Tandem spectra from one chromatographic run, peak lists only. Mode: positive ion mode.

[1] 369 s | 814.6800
86.097 7
184.073 37
198.089 3
478.327 1
479.330 1
502.330 1
550.333 1
625.516 2
627.533 1
628.540 2
629.549 50
630.510 1
631.516 3
673.521 4
743.606 4
754.530 2
755.506 3
756.552 9
785.035 1
806.570 50
811.936 1
814.680 100

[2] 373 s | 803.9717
86.096 3
146.980 5
184.072 26
185.076 4
313.275 3
441.236 1
489.233 1
548.308 2
599.502 9
619.500 2
621.486 94
732.615 4
745.479 100
780.548 2
782.567 4
783.570 4
784.583 2
801.949 3
801.981 1
802.020 2

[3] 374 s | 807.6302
86.097 3
124.999 7
184.072 100
185.075 41
496.339 2
497.344 2
624.507 1
804.973 11

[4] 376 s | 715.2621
155.013 11
184.074 83
185.076 7
211.036 5
573.489 15
574.491 100

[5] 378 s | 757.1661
124.995 1
184.071 100
185.074 11
186.075 1
579.531 3
755.116 3

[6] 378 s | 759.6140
86.097 4
124.999 8
184.072 100
184.790 1
184.956 8
185.074 29
496.340 2
497.342 3
503.331 1
576.505 1
757.130 12

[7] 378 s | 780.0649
146.981 12
184.072 9
575.504 17
597.485 78
721.477 100
759.578 3
778.046 5

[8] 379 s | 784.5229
86.097 1
124.999 3
184.072 100
185.075 42
186.077 18
782.051 6

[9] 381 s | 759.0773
86.097 4
125.000 8
184.072 100
184.957 1
185.074 19
496.339 2
756.128 2
757.128 4

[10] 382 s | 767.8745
184.073 26
185.075 3
327.289 2
579.534 100
626.518 3
751.551 4
758.569 29
759.573 37
760.576 8

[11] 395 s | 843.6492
86.098 5
184.074 14
185.079 1
198.091 2
658.579 1
759.575 1
760.583 1
772.582 9
783.057 1
784.490 1
784.585 11
785.588 48
796.588 1
806.575 1
808.594 1
830.566 1
840.914 1
843.656 100

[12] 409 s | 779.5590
184.073 2
445.272 1
478.266 1
478.327 8
479.329 1
491.300 1
504.275 1
504.344 11
505.352 1
523.318 1
577.517 4
578.520 1
596.538 5
607.563 2
638.428 1
638.550 2
651.437 4
651.939 2
666.287 1
720.529 8
739.456 1
777.556 1
779.558 100

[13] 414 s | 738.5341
119.087 1
129.056 1
133.101 1
135.115 1
145.100 1
157.101 1
175.148 1
187.148 1
203.180 2
269.225 2
280.298 2
293.283 1
361.273 48
378.276 25
434.303 1
452.308 1
484.285 3
597.525 10
720.530 2
736.156 1
738.543 100

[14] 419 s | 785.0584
124.999 2
184.072 100
185.075 11
502.319 1
760.583 1
782.571 2
783.042 1

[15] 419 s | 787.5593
86.098 4
125.000 8
184.072 100
184.790 2
184.957 8
185.074 31
524.369 2
525.373 3
604.536 2
785.068 15

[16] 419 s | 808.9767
86.097 2
124.999 3
146.981 9
184.072 100
185.075 5
465.237 2
603.532 10
604.536 8
625.515 37
626.518 35
749.507 38
750.508 51
786.593 2
787.603 5
791.644 2
806.982 1
807.022 1

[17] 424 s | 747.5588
184.073 17
185.077 2
186.077 1
307.284 1
603.536 1
604.538 15
605.542 13
606.544 67
747.565 100

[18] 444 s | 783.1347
184.072 100
185.077 12
337.273 8
392.291 4
578.517 4
600.503 7
600.568 12
642.582 3
724.499 11
724.557 41
765.637 11
781.099 3

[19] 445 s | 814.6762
124.999 1
184.073 59
185.076 18
186.077 9
187.080 1
673.574 1
796.669 2
812.042 1
814.670 100

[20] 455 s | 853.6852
184.073 1
612.567 1
670.610 11
736.566 1
793.523 1
794.518 2
794.603 14
795.631 3
824.111 1
836.613 1
853.676 100

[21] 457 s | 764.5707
102.128 53
184.072 99
185.076 21
186.077 12
495.266 18
551.329 18
579.535 8
607.391 37
663.453 100
665.461 6
685.435 32

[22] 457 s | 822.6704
184.073 100
638.582 10
639.587 52
762.573 10
763.579 92
819.988 5

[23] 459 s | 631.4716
121.104 1
252.268 2
253.270 3
262.250 1
263.255 1
264.268 25
265.272 23
282.278 5
283.279 2
327.086 1
383.145 1
439.205 2
495.262 2
601.610 3
613.609 13
631.471 100

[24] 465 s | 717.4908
184.074 44
319.195 33
321.211 3
337.201 11
349.203 4
375.219 6
436.315 1
657.474 38
717.499 100

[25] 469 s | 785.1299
125.000 2
184.072 100
185.077 5
264.268 2
579.526 1
580.539 1
605.605 7
725.511 2
726.513 2
767.655 15
783.054 1
783.100 3

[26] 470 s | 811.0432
146.983 3
184.073 58
185.076 4
264.269 2
587.598 2
604.603 2
625.572 2
626.580 43
627.586 61
628.538 2
628.591 25
630.616 3
750.130 2
750.573 34
751.522 3
751.581 100
752.530 4
752.584 71
776.587 2
787.671 6
792.664 5
793.668 7
808.049 3
808.624 3
809.011 3
809.092 4

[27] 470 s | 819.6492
184.072 7
504.844 1
517.853 1
586.590 3
587.596 1
604.601 3
605.602 1
606.614 1
612.605 4
613.610 1
630.617 4
631.623 1
636.626 5
760.616 11
766.539 1
790.112 6
790.615 4
792.555 1
817.506 1
819.651 100

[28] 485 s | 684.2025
73.047 1
147.064 1
149.044 1
207.032 2
221.084 5
225.041 1
239.093 1
263.262 1
267.001 2
281.053 3
285.009 1
295.102 1
299.061 1
324.985 1
326.964 1
341.018 17
355.069 13
359.029 5
400.983 2
411.309 1
429.088 31
445.116 1
475.001 1
489.053 1
563.077 1
648.624 1
651.140 1
666.641 2
681.993 1
684.203 100

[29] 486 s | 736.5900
184.072 2
185.073 1
194.996 1
308.215 1
334.168 1
339.288 5
369.353 1
417.314 3
426.320 11
426.818 3
437.327 1
449.294 1
463.341 2
577.515 1
603.518 1
603.544 3
676.463 4
701.579 2
719.573 2
719.590 5
719.663 1
727.612 1
736.590 100

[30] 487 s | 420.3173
86.099 3
95.088 1
104.111 1
118.918 3
150.026 2
162.946 15
171.143 2
180.958 5
184.070 4
198.970 2
222.016 3
240.032 2
256.956 2
256.968 2
264.269 10
288.189 1
313.005 10
322.345 6
325.041 2
338.970 3
402.160 1
403.303 1
411.314 22
411.817 12
420.318 100

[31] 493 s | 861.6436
146.982 8
184.072 9
185.074 4
475.373 4
505.358 5
638.589 3
640.596 15
678.551 8
678.613 43
762.579 5
764.593 15
764.633 3
765.593 8
801.557 3
802.070 5
802.116 11
802.531 7
802.610 100
821.646 5
821.679 25
823.668 44
824.673 29
831.645 39
832.101 7
832.146 25
835.664 9
858.811 16
858.929 11

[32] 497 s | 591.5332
83.087 1
95.086 2
97.102 1
224.236 1
225.235 1
236.236 23
237.240 16
238.249 1
250.252 7
251.256 7
253.257 2
254.247 3
255.251 2
264.266 1
265.252 1
265.271 1
268.266 1
269.263 1
313.281 1
354.369 1
355.370 2
561.573 3
573.578 10
589.682 3
591.534 100

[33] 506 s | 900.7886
86.097 5
184.073 2
198.088 4
573.481 1
603.468 1
605.474 1
627.458 1
629.474 1
695.632 1
717.612 4
829.715 6
837.678 1
838.688 1
840.597 1
840.703 1
841.605 24
865.690 1
876.681 1
883.696 1
897.742 1
897.807 1
900.787 100

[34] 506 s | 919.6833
184.072 2
654.613 6
756.558 2
778.608 21
837.680 89
859.631 3
889.661 1
902.713 1
919.682 100

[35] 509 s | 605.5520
57.073 1
71.087 1
81.071 1
83.087 1
95.086 1
97.102 1
109.102 1
121.102 1
123.117 1
135.117 1
236.237 5
237.241 3
247.242 1
250.253 2
251.256 1
252.268 4
253.272 3
254.248 1
255.250 1
264.269 36
265.272 32
267.268 1
282.280 5
283.283 4
340.358 1
341.361 1
575.596 3
587.595 12
603.632 2
605.557 100

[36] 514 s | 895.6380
184.073 1
601.516 1
613.483 1
615.502 1
654.615 5
778.607 15
793.562 1
810.599 1
810.648 1
835.586 1
835.667 2
835.720 1
837.682 46
841.603 1
877.722 1
892.756 1
895.640 100

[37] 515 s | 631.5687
250.252 9
251.256 6
262.253 100
263.256 76
264.269 13
265.272 10
280.264 15
281.267 11
368.389 2
369.394 3
601.610 9
613.611 37
629.591 4
631.565 10

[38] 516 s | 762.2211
184.073 100
185.076 7
186.076 3
282.052 3
283.048 3
285.043 3
341.015 2
343.016 3
431.083 3
432.088 3
433.087 3
505.105 4
507.104 3
702.555 3
762.217 77

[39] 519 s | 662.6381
264.267 9
266.284 3
278.283 35
282.275 2
296.295 4
411.347 1
412.347 2
433.326 2
434.329 1
439.372 2
440.383 4
461.358 1
462.363 4
490.396 2
495.265 2
525.899 5
542.919 3
543.906 2
551.328 2
560.946 2
602.981 1
614.626 3
626.623 9
644.633 100
660.384 1
660.458 1
662.635 46

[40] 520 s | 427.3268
67.056 1
86.095 6
88.113 5
97.064 1
139.114 12
162.944 14
180.955 8
184.070 7
185.116 59
203.110 2
203.126 2
203.138 2
222.021 2
240.034 4
262.986 9
264.267 28
297.241 14
315.255 10
418.319 22
418.815 3
427.327 100

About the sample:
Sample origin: Homo sapiens
Preparation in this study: Serum lipid extraction.
Method: LC-QTOF positive mode
Clinical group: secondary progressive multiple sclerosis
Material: serum
Project: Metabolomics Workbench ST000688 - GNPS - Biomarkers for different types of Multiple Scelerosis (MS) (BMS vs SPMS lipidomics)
